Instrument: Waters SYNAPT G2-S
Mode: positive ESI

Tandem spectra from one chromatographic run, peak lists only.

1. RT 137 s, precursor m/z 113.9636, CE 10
56.2108 (49)
56.6973 (46)
62.0596 (100)
81.1697 (46)
98.1024 (46)
98.7528 (43)
105.1480 (43)
108.1575 (55)

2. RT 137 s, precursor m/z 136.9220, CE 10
65.6951 (100)
70.4021 (93)
71.3124 (100)
87.3735 (93)
94.9820 (100)
97.7888 (100)

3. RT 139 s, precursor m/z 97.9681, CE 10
56.1452 (82)
56.8452 (68)
65.5302 (100)
78.7462 (64)
79.6935 (64)
87.3915 (68)

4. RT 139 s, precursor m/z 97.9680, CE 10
50.9183 (94)
61.5250 (94)
68.4555 (100)
72.0696 (100)
73.2881 (88)

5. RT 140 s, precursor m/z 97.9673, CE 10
50.8781 (100)

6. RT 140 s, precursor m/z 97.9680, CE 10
61.9419 (94)
77.9029 (88)
82.5942 (88)
83.4115 (100)

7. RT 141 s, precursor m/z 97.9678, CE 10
51.2021 (93)
55.0140 (100)
64.1935 (93)
68.4820 (100)
70.4407 (93)
81.6482 (100)

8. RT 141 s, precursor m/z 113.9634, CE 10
55.8318 (100)
65.3049 (94)
96.6915 (94)
110.6147 (88)

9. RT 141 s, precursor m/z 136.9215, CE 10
54.8407 (45)
68.6927 (42)
75.9745 (42)
96.9622 (100)
101.6021 (45)
103.8422 (45)
125.7597 (45)

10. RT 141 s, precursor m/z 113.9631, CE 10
66.5327 (88)
77.0718 (94)
81.7331 (88)
87.3388 (100)
96.5827 (88)
96.8660 (82)

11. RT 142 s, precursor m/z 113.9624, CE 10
58.6701 (62)
66.1805 (62)
69.3426 (58)
69.7786 (62)
72.8955 (100)
81.8303 (62)
90.9040 (79)
106.1622 (62)

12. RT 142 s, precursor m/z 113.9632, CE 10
64.0403 (100)
75.5978 (22)
81.6326 (24)
88.2914 (23)
